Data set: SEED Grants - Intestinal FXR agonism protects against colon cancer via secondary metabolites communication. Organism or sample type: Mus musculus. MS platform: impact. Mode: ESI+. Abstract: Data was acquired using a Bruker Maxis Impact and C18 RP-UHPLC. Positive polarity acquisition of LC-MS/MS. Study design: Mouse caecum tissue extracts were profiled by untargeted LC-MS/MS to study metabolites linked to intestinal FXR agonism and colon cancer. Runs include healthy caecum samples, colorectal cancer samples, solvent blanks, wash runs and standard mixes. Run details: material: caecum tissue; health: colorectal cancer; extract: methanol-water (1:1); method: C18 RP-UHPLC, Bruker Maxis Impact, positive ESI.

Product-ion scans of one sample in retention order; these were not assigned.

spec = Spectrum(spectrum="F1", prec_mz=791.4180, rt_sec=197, data=[(129.1029,787),(159.1104,197),(201.1049,222),(229.1000,216),(315.2019,189),(334.1725,131),(355.2327,187),(379.1538,188),(386.2758,210),(396.2618,259),(414.2728,999),(415.2753,132),(788.3607,129),(791.4221,256)])

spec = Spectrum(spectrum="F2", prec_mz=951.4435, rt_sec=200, data=[(120.0806,355),(187.0706,247),(334.1382,903),(418.1942,442),(505.2266,572),(506.2596,170),(534.2643,200),(618.3098,199),(645.2950,232),(663.3020,245),(720.3098,243),(765.3785,210),(777.3433,195),(951.4442,999)])

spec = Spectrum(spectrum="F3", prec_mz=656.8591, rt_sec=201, data=[(155.1167,139),(183.1117,216),(183.1471,273),(200.1384,999),(211.1049,215),(211.1430,345),(228.1324,922),(240.1342,290),(299.1694,437),(344.1452,187),(345.1754,157),(507.7744,196),(554.2866,230),(653.3435,153)])

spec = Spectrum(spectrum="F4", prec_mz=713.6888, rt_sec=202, data=[(110.0708,452),(181.1072,495),(209.1016,999),(225.0979,433),(244.1631,538),(271.1316,352),(356.1753,354),(390.1944,421),(425.1904,397),(443.2054,775),(468.2589,411),(639.3217,608),(710.3663,340),(713.6872,831)])

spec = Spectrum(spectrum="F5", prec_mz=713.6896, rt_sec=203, data=[(110.0717,639),(209.1006,839),(244.1632,424),(331.1963,396),(338.1587,295),(356.1794,310),(390.1936,423),(425.1869,376),(439.7334,419),(443.2033,999),(450.2453,286),(639.3243,579),(710.3620,378),(713.6882,819)])

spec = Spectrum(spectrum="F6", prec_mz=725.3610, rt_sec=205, data=[(169.1345,131),(173.1278,158),(175.1201,149),(197.1264,102),(201.1213,131),(231.0981,130),(268.1589,115),(427.2042,113),(617.7814,120),(625.3035,106),(659.8414,138),(660.3481,127),(722.3693,106),(725.3619,999)])

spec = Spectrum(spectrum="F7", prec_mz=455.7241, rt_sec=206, data=[(110.0714,728),(120.0812,452),(130.0909,180),(136.0751,999),(166.0597,262),(192.1009,311),(195.0892,166),(207.1231,214),(235.1151,523),(237.1208,248),(257.1373,210),(263.1370,235),(382.1513,157),(400.1587,146)])

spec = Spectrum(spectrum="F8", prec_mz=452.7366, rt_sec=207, data=[(112.0866,230),(120.0805,441),(155.0801,176),(157.1050,176),(195.1116,285),(209.1390,227),(237.1337,363),(254.1606,207),(263.1375,999),(264.1401,171),(361.1872,186),(371.2061,204),(380.2392,223),(408.2342,517)])

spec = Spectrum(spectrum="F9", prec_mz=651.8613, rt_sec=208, data=[(120.0807,999),(121.0850,136),(165.1007,743),(186.0858,223),(200.1380,131),(242.0793,173),(255.1441,490),(259.1078,172),(272.1695,389),(273.1175,343),(276.1329,611),(363.1646,152),(456.2912,191),(543.3218,379)])

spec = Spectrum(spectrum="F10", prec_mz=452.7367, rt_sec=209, data=[(112.0863,223),(120.0804,457),(155.0809,234),(157.1058,234),(195.1118,281),(209.1390,253),(237.1338,357),(254.1600,205),(263.1377,999),(264.1407,193),(361.1870,217),(371.2057,228),(380.2398,223),(408.2343,476)])

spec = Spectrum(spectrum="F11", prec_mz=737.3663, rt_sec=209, data=[(199.1067,492),(227.1020,787),(228.1320,109),(233.1483,471),(257.1229,117),(260.1054,410),(310.1392,110),(328.1490,493),(388.1639,492),(441.2333,301),(459.2438,999),(460.2471,276),(487.2328,201),(616.2758,127)])

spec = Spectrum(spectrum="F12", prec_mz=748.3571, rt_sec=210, data=[(101.0715,209),(104.0524,371),(149.0744,385),(199.1074,411),(227.1015,723),(233.1485,454),(257.1256,230),(260.1052,999),(328.1476,325),(388.1634,554),(441.2321,331),(459.2427,797),(460.2448,266),(481.2250,285)])

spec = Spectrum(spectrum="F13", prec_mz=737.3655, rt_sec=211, data=[(199.1063,598),(227.1019,999),(228.1060,157),(233.1490,672),(257.1226,125),(260.1055,611),(310.1383,178),(328.1493,457),(371.1354,174),(388.1667,330),(441.2334,335),(459.2442,878),(460.2457,231),(487.2284,213)])

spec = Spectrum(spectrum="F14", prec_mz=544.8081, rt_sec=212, data=[(143.1176,49),(169.1325,54),(175.1176,90),(183.1477,106),(187.1428,999),(188.1464,104),(211.1431,50),(215.1379,284),(219.0797,44),(259.1385,85),(268.1640,125),(328.7055,44),(355.1964,53),(446.2704,112)])

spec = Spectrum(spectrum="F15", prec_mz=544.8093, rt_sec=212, data=[(143.1164,48),(175.1174,83),(183.1475,123),(187.1429,999),(188.1465,108),(211.1428,51),(215.1376,220),(216.1383,37),(259.1387,88),(268.1639,134),(328.7050,44),(353.2546,41),(355.1966,52),(446.2714,92)])

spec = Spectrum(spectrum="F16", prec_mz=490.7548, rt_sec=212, data=[(86.0988,117),(129.1015,115),(136.0741,999),(141.1044,120),(173.1275,379),(183.1096,155),(201.1229,281),(212.0917,107),(233.0940,114),(259.1024,228),(278.1116,104),(327.1601,126),(346.1715,99),(442.2495,102)])

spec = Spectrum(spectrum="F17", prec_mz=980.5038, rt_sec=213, data=[(138.0545,432),(168.0680,472),(201.1208,430),(204.0894,399),(246.1481,407),(278.1151,261),(290.0884,449),(366.1339,333),(373.1765,265),(409.2138,360),(573.2784,298),(850.3884,489),(851.4019,366),(980.5004,999)])

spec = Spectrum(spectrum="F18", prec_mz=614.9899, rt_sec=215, data=[(129.1021,244),(141.0654,139),(158.0911,125),(169.0594,141),(175.1174,330),(186.0866,445),(244.0901,256),(271.1742,135),(288.2012,999),(289.2061,181),(298.1011,138),(315.1289,323),(403.2285,307),(532.2721,380)])

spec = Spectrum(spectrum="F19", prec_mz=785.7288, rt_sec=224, data=[(136.0750,270),(175.1192,129),(222.0938,131),(227.1021,170),(267.1146,999),(268.1186,174),(293.1119,148),(295.1111,254),(355.1960,224),(424.1512,389),(581.2642,151),(608.2720,142),(769.3467,377),(770.3433,168)])

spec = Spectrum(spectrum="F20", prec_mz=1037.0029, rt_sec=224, data=[(157.1322,148),(185.1272,149),(232.1395,233),(242.1495,250),(327.2374,144),(361.1827,163),(460.2518,149),(470.2598,144),(561.2986,126),(672.2813,106),(674.3745,135),(785.3668,368),(786.3654,170),(1037.0032,999)])

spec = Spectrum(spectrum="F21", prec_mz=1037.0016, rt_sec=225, data=[(185.1274,204),(232.1391,420),(242.1498,530),(327.2349,198),(361.1821,418),(470.2585,218),(486.2177,151),(561.2964,192),(672.2863,181),(674.3795,150),(767.3560,148),(785.3676,360),(786.3717,223),(1036.9993,999)])

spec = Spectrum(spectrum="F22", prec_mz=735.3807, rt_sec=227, data=[(120.0801,588),(129.1012,948),(183.1461,601),(211.1434,372),(215.1381,280),(231.0958,334),(233.1641,605),(242.1844,315),(339.2389,936),(347.2306,313),(452.3175,441),(557.3648,999),(715.3157,273),(732.3323,329)])

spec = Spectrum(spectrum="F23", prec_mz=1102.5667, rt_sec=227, data=[(120.0811,79),(129.1049,78),(261.1590,88),(339.2396,138),(347.2316,114),(557.3656,243),(558.3706,98),(628.3963,95),(715.3004,74),(732.3242,118),(742.4363,98),(1093.5696,97),(1094.0392,99),(1102.5634,999)])

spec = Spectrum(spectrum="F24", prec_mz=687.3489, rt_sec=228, data=[(129.1031,188),(136.0756,390),(141.1003,260),(169.0979,334),(199.1058,181),(215.1372,161),(222.0957,193),(240.1318,331),(267.1158,999),(282.1799,189),(293.1100,345),(295.1063,356),(355.1940,182),(424.1497,412)])

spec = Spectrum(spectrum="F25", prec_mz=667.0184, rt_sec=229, data=[(101.0727,152),(110.0717,218),(136.0752,999),(157.0578,166),(200.1018,385),(203.0647,460),(212.0896,342),(223.1548,271),(251.1472,232),(274.1010,374),(291.1288,272),(402.1609,539),(624.3221,143),(652.3005,297)])

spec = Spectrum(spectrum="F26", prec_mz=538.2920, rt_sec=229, data=[(110.0696,53),(120.0801,159),(129.0986,49),(157.1335,44),(166.0860,56),(215.1396,41),(228.1306,65),(242.1506,66),(272.1713,40),(277.1184,46),(333.0607,999),(334.0670,235),(335.0645,170),(337.0997,39)])

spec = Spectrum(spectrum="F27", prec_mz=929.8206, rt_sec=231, data=[(215.1384,174),(268.1647,159),(353.2544,142),(381.2493,235),(433.2108,174),(468.2813,113),(500.3071,999),(501.3095,176),(587.3383,267),(682.3598,128),(700.3679,245),(795.4452,169),(813.4528,525),(814.4579,133)])

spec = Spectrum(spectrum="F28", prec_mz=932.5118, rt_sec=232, data=[(215.1374,206),(268.1641,207),(353.2532,194),(381.2485,258),(433.2105,158),(468.2816,130),(500.3070,999),(501.3105,250),(587.3401,263),(700.3694,167),(795.4411,139),(813.4532,390),(814.4560,167),(932.5110,779)])

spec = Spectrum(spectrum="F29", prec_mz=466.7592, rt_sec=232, data=[(86.0975,93),(120.0655,218),(143.1170,120),(157.0988,80),(183.1486,455),(185.0908,115),(187.1432,999),(188.1462,107),(211.1430,223),(215.1380,466),(219.0796,124),(268.1632,352),(280.1632,112),(353.2542,81)])

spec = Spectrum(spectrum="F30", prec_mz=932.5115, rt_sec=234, data=[(183.1483,141),(211.1434,155),(215.1392,184),(216.0969,164),(268.1664,156),(353.2524,164),(381.2480,249),(500.3063,999),(501.3102,184),(587.3377,290),(700.3704,183),(813.4532,306),(814.4559,162),(932.5112,619)])

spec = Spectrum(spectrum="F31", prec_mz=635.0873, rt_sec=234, data=[(110.0721,371),(119.0829,328),(136.0730,242),(166.0612,248),(183.1488,183),(195.0735,185),(197.1256,175),(207.1227,192),(212.0960,288),(213.0833,170),(230.1132,999),(235.1198,442),(343.1936,243),(565.2692,168)])

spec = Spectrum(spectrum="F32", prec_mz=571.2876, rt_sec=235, data=[(120.0826,426),(129.1016,515),(132.0785,310),(159.0911,433),(186.1220,455),(187.0860,999),(188.0859,251),(217.0834,227),(230.1260,570),(246.1772,172),(258.1244,330),(288.1163,259),(303.2054,213),(346.1372,181)])

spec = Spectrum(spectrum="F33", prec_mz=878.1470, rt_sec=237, data=[(215.1027,443),(272.1713,999),(283.1399,410),(294.1787,457),(371.2375,341),(411.1948,591),(541.3434,377),(575.3531,510),(619.8423,399),(620.3398,408),(768.7603,464),(769.0974,573),(769.4276,545),(769.7620,364)])

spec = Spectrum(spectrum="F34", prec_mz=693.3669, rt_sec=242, data=[(129.1036,97),(169.0962,108),(173.1273,999),(183.1474,392),(201.1217,623),(211.1438,230),(258.1413,162),(272.1581,114),(278.1521,100),(294.1788,131),(312.1902,136),(389.1842,98),(553.2771,95),(625.3282,103)])

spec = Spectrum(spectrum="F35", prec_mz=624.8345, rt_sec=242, data=[(331.9540,21),(393.9695,34),(413.9771,23),(455.9850,27),(475.9944,30),(477.9902,48),(540.0049,135),(541.0086,21),(558.0169,40),(622.0280,999),(623.0316,227)])

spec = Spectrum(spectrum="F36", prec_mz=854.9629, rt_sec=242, data=[(183.1469,237),(187.1085,164),(211.1414,301),(278.1130,208),(334.1872,318),(362.1815,999),(363.1828,241),(447.2698,207),(475.2643,679),(476.2654,201),(650.3584,222),(789.9062,176),(825.4495,194),(854.9548,968)])

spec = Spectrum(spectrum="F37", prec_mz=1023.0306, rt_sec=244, data=[(129.1000,417),(169.0964,400),(183.1488,413),(215.1004,777),(283.1373,690),(300.1676,340),(411.1954,999),(569.3380,387),(625.2874,282),(738.3757,483),(940.9830,370),(941.2352,646),(941.4889,497),(1023.0280,566)])

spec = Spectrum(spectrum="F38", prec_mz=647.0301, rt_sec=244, data=[(110.0713,156),(136.0741,999),(185.1623,721),(212.0880,174),(213.1618,180),(214.1575,229),(223.1532,421),(228.1305,182),(251.1485,205),(256.1219,144),(341.2167,699),(362.1789,236),(591.3550,165),(644.0071,239)])

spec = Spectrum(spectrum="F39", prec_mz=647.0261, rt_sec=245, data=[(136.0743,999),(178.1303,137),(183.1120,128),(185.1634,464),(213.1597,183),(223.1526,331),(229.1199,200),(251.1458,236),(341.2106,451),(561.3043,139),(563.3620,129),(591.3594,294),(644.0021,137),(645.1737,149)])

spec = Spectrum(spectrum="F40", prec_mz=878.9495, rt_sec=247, data=[(120.0791,255),(136.0766,238),(173.1269,796),(201.1212,999),(211.1425,231),(246.1419,244),(260.1050,365),(261.0879,345),(272.1597,281),(276.1309,354),(278.1142,660),(362.1772,541),(509.2480,236),(878.9466,784)])

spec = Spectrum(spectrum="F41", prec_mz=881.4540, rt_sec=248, data=[(120.0802,273),(173.1275,840),(183.1483,209),(201.1219,999),(260.1046,356),(261.0891,324),(272.1605,249),(276.1324,244),(278.1157,311),(294.1783,165),(312.1902,177),(362.1805,152),(878.9538,183),(879.4528,163)])

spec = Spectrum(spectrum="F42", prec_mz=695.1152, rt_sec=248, data=[(129.1020,115),(187.1431,77),(201.1220,999),(202.1238,78),(215.1384,62),(228.0958,78),(229.1164,150),(243.1354,77),(246.1073,91),(312.1546,61),(341.1794,169),(374.2482,134),(454.2641,77),(618.3176,91)])

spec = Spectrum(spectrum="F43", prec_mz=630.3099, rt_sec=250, data=[(110.0701,275),(120.0808,272),(143.1174,129),(171.1129,81),(175.1179,178),(187.1430,999),(188.1467,137),(215.1376,185),(231.1111,98),(267.1060,130),(272.1593,116),(295.1506,75),(456.2292,289),(571.2603,94)])

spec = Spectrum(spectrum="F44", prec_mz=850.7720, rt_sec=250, data=[(201.1224,999),(202.1253,78),(228.0970,98),(229.1173,365),(243.1330,73),(246.1079,100),(262.1382,141),(341.1801,180),(454.2652,102),(456.2091,95),(817.4199,109),(817.9270,105),(818.4297,84),(850.7711,506)])

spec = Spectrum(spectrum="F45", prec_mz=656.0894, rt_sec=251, data=[(129.1016,209),(156.1009,76),(187.1433,115),(201.1219,999),(202.1253,115),(215.1378,96),(226.1176,84),(228.0960,96),(229.1173,110),(243.1325,84),(244.1270,120),(246.1078,144),(341.1796,160),(454.2661,78)])

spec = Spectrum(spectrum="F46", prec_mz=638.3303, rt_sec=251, data=[(129.1018,162),(156.0992,91),(173.1278,73),(187.1433,131),(201.1225,999),(202.1260,133),(213.0861,78),(215.1392,104),(228.0961,107),(229.1174,90),(246.1084,176),(262.1366,137),(341.1798,151),(454.2636,107)])

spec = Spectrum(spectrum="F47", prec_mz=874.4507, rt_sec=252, data=[(129.1009,86),(201.1223,999),(202.1254,89),(218.1488,87),(229.1171,316),(244.1280,83),(246.1074,97),(316.1485,88),(341.1807,133),(355.1594,88),(456.2050,90),(852.9451,139),(853.4443,108),(874.4513,719)])

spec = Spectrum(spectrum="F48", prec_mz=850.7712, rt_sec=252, data=[(86.0945,95),(201.1234,999),(202.1235,101),(228.0925,70),(229.1165,329),(243.1314,81),(246.1059,137),(330.1684,92),(341.1876,78),(456.2075,147),(582.3719,88),(817.4238,84),(817.9305,74),(850.7686,445)])

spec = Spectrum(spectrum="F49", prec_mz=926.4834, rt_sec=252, data=[(129.1017,140),(175.1281,103),(200.1019,130),(201.1231,999),(229.1194,269),(243.1319,103),(316.1530,164),(341.1811,241),(374.2470,114),(454.2718,128),(921.9995,161),(923.0077,511),(924.0070,213),(926.4899,525)])

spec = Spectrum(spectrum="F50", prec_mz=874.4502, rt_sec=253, data=[(129.1020,142),(201.1220,999),(202.1245,114),(218.1485,97),(229.1170,329),(244.1288,86),(246.1071,120),(333.1753,109),(341.1803,176),(456.2065,117),(474.2177,100),(852.9443,147),(853.4453,140),(874.4490,661)])

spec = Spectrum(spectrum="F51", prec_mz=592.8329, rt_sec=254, data=[(129.1016,604),(136.0748,414),(183.1481,999),(211.1428,798),(217.1356,188),(226.1537,755),(235.1046,169),(249.1586,173),(261.1544,410),(282.1790,594),(354.2480,262),(401.2310,234),(445.2440,192),(486.3008,591)])

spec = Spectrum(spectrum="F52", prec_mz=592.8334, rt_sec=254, data=[(86.0974,163),(129.1015,563),(136.0747,440),(183.1478,999),(207.1125,161),(211.1424,741),(217.1355,242),(226.1540,763),(261.1544,455),(282.1801,609),(354.2509,288),(401.2309,222),(486.3030,502),(487.3055,160)])

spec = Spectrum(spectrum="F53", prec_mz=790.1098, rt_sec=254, data=[(129.1022,375),(183.1479,782),(211.1432,579),(226.1547,686),(261.1553,348),(282.1801,395),(354.2517,387),(427.7334,331),(428.2291,249),(486.3033,999),(644.3532,464),(644.8514,443),(730.3759,249),(790.1090,750)])

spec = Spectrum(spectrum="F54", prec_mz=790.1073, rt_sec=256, data=[(129.1007,431),(136.0757,261),(183.1478,943),(211.1428,503),(226.1538,825),(261.1550,503),(282.1792,565),(354.2477,311),(427.7285,530),(484.2730,308),(486.3011,999),(644.8510,261),(723.8757,268),(790.1108,594)])

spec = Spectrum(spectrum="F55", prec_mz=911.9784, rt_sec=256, data=[(159.0908,393),(228.0975,323),(245.1848,549),(286.1143,339),(399.1959,282),(659.3350,312),(789.3880,315),(789.8889,320),(845.4145,412),(845.9293,736),(846.4272,999),(846.9293,377),(903.4670,291),(911.9777,553)])

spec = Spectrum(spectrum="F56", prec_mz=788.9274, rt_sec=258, data=[(129.1017,241),(183.1481,662),(211.1428,645),(226.1526,914),(282.1792,588),(413.7315,324),(427.7302,383),(484.2712,303),(486.3014,999),(487.3071,349),(540.8102,348),(644.3433,280),(644.8519,300),(732.4342,250)])

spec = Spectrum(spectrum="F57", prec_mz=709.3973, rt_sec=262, data=[(136.0748,122),(147.1124,120),(183.1478,464),(207.1091,126),(211.1436,372),(217.1373,134),(244.1645,999),(245.1671,174),(282.1800,468),(348.1902,129),(401.2327,194),(427.7312,169),(445.2433,237),(523.2819,149)])

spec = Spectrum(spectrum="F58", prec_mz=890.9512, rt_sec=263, data=[(120.0819,605),(121.0824,240),(187.1423,815),(215.1384,569),(247.1461,333),(249.1232,437),(267.1333,999),(272.1588,458),(658.3163,333),(658.8160,314),(707.8522,397),(708.3524,282),(758.3933,236),(881.4381,229)])

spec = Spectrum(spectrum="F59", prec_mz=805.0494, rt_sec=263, data=[(110.0718,161),(120.0807,306),(171.1119,391),(195.0860,181),(199.1065,497),(221.1155,340),(300.1543,230),(318.1651,999),(319.1738,131),(337.1994,288),(346.1756,131),(365.1898,302),(422.2101,184),(493.2595,167)])

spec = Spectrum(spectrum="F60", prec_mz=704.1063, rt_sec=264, data=[(86.0983,384),(110.0707,280),(120.0814,999),(187.1417,270),(217.1292,639),(235.1115,354),(271.1530,276),(356.2380,296),(373.1834,278),(458.3078,293),(610.3312,339),(615.8517,347),(660.3323,275),(671.8846,348)])

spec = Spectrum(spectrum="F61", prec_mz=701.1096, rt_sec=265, data=[(120.0798,999),(129.1012,520),(173.1273,712),(201.1227,448),(235.1051,384),(254.1202,467),(263.1026,357),(271.1512,392),(384.2342,848),(385.2378,355),(549.2570,394),(610.3280,679),(615.3383,699),(615.8389,370)])

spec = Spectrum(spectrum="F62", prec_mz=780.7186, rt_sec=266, data=[(101.0737,186),(120.0818,337),(166.0839,420),(173.1278,999),(201.1221,592),(228.0924,182),(240.0976,366),(257.1250,299),(258.1416,236),(276.1301,645),(277.1196,244),(330.1666,278),(370.2003,185),(426.2365,185)])

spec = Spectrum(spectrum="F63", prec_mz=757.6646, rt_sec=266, data=[(129.1013,499),(136.0748,623),(171.1478,640),(183.1484,442),(199.1413,342),(211.1425,364),(226.1543,999),(261.1541,355),(282.1791,345),(354.2485,494),(486.3042,823),(487.3054,319),(730.3726,401),(757.6620,565)])

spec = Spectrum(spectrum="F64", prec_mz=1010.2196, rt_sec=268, data=[(129.1005,194),(171.1485,296),(183.1492,231),(199.1412,204),(226.1520,195),(282.1826,131),(354.2472,165),(486.3031,490),(644.8484,134),(814.4440,187),(870.4889,175),(870.9681,137),(871.4805,152),(1010.2155,999)])

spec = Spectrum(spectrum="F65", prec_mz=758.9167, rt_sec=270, data=[(129.1022,649),(136.0750,792),(171.1481,793),(183.1478,479),(199.1423,467),(211.1431,516),(226.1539,966),(261.1556,514),(282.1804,477),(354.2480,442),(486.3019,999),(487.3058,284),(730.3724,383),(757.4064,529)])

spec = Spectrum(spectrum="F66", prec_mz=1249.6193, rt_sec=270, data=[(159.0762,207),(204.0857,259),(258.1428,777),(317.1470,194),(386.1700,301),(426.2284,436),(489.2641,237),(499.2498,312),(500.2617,288),(517.2564,274),(554.3322,364),(616.3264,326),(877.4537,242),(1249.6130,999)])

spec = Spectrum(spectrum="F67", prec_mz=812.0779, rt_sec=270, data=[(120.0804,453),(263.0995,304),(271.1491,490),(277.1193,254),(360.1977,999),(384.2335,948),(385.2348,240),(473.2796,466),(549.2512,871),(549.7512,704),(586.3638,537),(610.3324,340),(715.4041,722),(716.4141,252)])

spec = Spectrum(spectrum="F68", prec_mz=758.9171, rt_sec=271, data=[(129.1020,596),(136.0743,770),(171.1480,687),(183.1487,440),(199.1435,375),(211.1421,489),(226.1545,999),(261.1540,399),(282.1786,364),(354.2487,361),(486.3023,925),(487.3049,221),(730.3743,373),(757.4039,424)])

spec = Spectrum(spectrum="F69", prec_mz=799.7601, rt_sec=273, data=[(129.1019,198),(141.1010,92),(147.0786,87),(173.1280,999),(174.1295,77),(183.1481,305),(201.1228,584),(211.1434,157),(215.1367,102),(258.1446,68),(260.1554,71),(272.1592,142),(294.1788,78),(312.1894,131)])

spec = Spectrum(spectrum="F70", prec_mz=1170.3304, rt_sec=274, data=[(252.1324,820),(371.2074,971),(399.2031,991),(400.2090,266),(650.3291,416),(651.3112,999),(652.3163,410),(786.3862,280),(804.4029,485),(818.4216,734),(819.4243,262),(972.4961,305),(1051.5096,413),(1052.0120,548)])

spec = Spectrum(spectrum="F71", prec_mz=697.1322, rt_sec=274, data=[(129.1011,112),(136.0753,255),(147.1130,120),(171.1469,409),(183.1482,248),(199.1427,254),(211.1416,270),(226.1545,141),(244.1654,999),(245.1689,128),(249.1585,132),(282.1794,219),(445.2375,109),(488.2337,128)])

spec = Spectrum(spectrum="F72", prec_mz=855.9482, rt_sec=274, data=[(129.1012,999),(155.0825,129),(171.1105,173),(173.1245,138),(183.1468,214),(228.1734,251),(240.0994,128),(240.1383,145),(257.1236,133),(383.1873,161),(393.2527,147),(799.4311,128),(851.1934,138),(855.9470,382)])

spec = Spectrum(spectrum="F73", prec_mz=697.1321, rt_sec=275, data=[(129.1012,156),(136.0756,219),(147.1136,175),(171.1489,445),(183.1491,252),(199.1431,232),(211.1431,268),(226.1569,124),(244.1643,999),(249.1580,152),(282.1801,255),(286.1761,137),(359.1887,99),(523.2830,100)])

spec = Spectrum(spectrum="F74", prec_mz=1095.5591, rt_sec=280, data=[(185.1635,751),(213.1573,660),(245.1321,414),(279.1686,342),(284.1364,320),(412.1957,999),(413.1994,420),(511.2673,522),(670.3773,352),(841.4190,331),(890.4602,337),(890.9625,353),(920.4702,388),(1095.5605,505)])

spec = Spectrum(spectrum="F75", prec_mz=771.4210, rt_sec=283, data=[(129.1015,321),(141.1006,156),(183.1463,195),(187.1406,181),(201.1225,999),(211.1425,129),(228.0987,198),(229.1172,132),(246.1048,207),(282.1835,259),(312.1547,156),(341.1794,145),(358.1642,127),(429.2054,145)])

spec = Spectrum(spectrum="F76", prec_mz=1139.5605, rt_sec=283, data=[(277.1164,386),(317.1797,589),(384.2337,923),(390.2021,265),(610.3234,282),(729.8262,407),(924.4310,531),(924.9338,493),(980.9755,260),(981.4702,339),(981.9692,286),(1038.0212,263),(1038.5190,296),(1139.5645,999)])

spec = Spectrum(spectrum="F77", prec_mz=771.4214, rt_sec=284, data=[(120.0824,141),(129.1056,299),(141.1071,140),(173.1295,150),(201.1235,999),(202.0864,142),(202.1216,122),(228.0893,120),(229.1153,132),(230.1147,137),(243.1359,187),(258.1490,115),(282.1791,116),(341.1793,203)])

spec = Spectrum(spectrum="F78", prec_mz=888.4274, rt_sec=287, data=[(130.0632,241),(159.0916,345),(201.1204,363),(219.1319,601),(227.1060,161),(229.1174,999),(376.1879,294),(427.2146,160),(491.2135,306),(576.2657,186),(576.3116,165),(604.2961,184),(675.3375,159),(888.4299,208)])

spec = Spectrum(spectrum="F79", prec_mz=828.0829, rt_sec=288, data=[(120.0799,275),(129.1023,208),(159.0744,176),(169.0956,181),(228.1324,118),(240.1324,198),(246.0890,170),(258.1442,999),(426.2336,409),(499.2528,197),(517.2624,119),(554.3249,163),(683.3760,162),(812.4111,259)])

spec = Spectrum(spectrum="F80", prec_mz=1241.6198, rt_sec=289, data=[(258.1440,521),(386.1656,101),(426.2317,412),(481.2393,116),(489.2656,119),(499.2533,296),(500.2478,110),(517.2620,220),(554.3253,254),(598.3212,228),(616.3289,176),(683.3755,123),(812.4099,99),(1241.6194,999)])

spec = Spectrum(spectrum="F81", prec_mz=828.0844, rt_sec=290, data=[(84.0820,257),(120.0803,474),(129.1019,465),(173.1274,355),(201.1252,516),(240.1328,292),(246.0902,333),(258.1423,999),(259.1481,350),(317.1428,285),(426.2345,338),(499.2571,295),(683.3726,368),(812.4152,483)])

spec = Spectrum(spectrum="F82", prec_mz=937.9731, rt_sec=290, data=[(86.0998,145),(110.0683,94),(120.0809,102),(157.0967,90),(173.1279,141),(187.1423,311),(201.1237,198),(215.1375,209),(272.1566,108),(279.1329,999),(280.1366,127),(366.1694,141),(367.1689,107),(658.3212,77)])

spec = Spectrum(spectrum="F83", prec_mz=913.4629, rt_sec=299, data=[(136.0755,856),(157.1318,502),(185.1274,587),(217.1181,999),(235.1062,292),(254.1488,304),(272.1594,351),(373.2190,287),(547.2786,587),(676.3293,432),(710.3524,344),(763.3603,672),(864.4069,734),(865.4070,456)])

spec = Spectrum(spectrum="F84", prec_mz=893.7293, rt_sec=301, data=[(129.1014,341),(147.0742,103),(173.1283,539),(183.1477,156),(201.1225,999),(202.1252,90),(211.1413,111),(213.0830,92),(215.1376,118),(229.1164,202),(230.1493,169),(246.1060,107),(272.1598,88),(341.1802,115)])

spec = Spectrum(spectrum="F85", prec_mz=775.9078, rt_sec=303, data=[(110.0715,399),(129.1020,270),(130.0492,504),(147.0760,999),(201.0868,235),(201.1221,324),(215.1382,174),(218.1121,841),(225.0970,625),(338.1818,418),(441.2277,196),(469.2229,567),(470.2222,183),(697.3148,175)])

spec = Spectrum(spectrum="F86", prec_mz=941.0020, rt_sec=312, data=[(120.0790,519),(159.0892,290),(169.0968,432),(201.1218,466),(219.1322,999),(243.1376,384),(268.1626,278),(357.1737,535),(413.2166,287),(542.2597,371),(638.3124,362),(655.3481,413),(751.4019,277),(768.4232,448)])

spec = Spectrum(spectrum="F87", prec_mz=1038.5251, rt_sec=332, data=[(120.0802,604),(173.1281,556),(201.1218,471),(240.1321,472),(361.1810,722),(474.2656,552),(509.2080,501),(565.7469,433),(587.3530,498),(688.3968,999),(689.3988,538),(801.4818,935),(914.5642,390),(1017.4203,455)])

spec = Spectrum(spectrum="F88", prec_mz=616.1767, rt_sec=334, data=[(498.1473,25),(499.1496,7),(555.1645,23),(556.1737,10),(557.1626,347),(558.1653,113),(559.1682,23),(614.1804,67),(616.1755,999)])

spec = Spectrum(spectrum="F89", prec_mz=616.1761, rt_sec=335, data=[(498.1488,33),(555.1675,36),(556.1702,10),(557.1625,469),(558.1660,151),(559.1672,26),(614.1802,61),(616.1754,999)])

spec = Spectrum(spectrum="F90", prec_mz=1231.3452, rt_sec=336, data=[(228.1346,22),(498.1502,42),(560.1485,22),(571.1790,194),(572.1812,85),(597.1572,43),(613.1685,54),(614.1753,24),(615.1685,999),(616.1713,440),(617.1786,110),(618.1804,22),(1229.3479,47),(1231.3441,493)])

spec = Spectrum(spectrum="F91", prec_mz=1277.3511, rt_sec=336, data=[(498.1501,45),(571.1784,181),(572.1853,62),(597.1569,37),(613.1726,59),(614.1742,36),(615.1683,999),(616.1727,444),(617.1758,118),(1229.3469,75),(1230.3512,70),(1231.3448,653),(1232.3485,478),(1233.3522,204)])
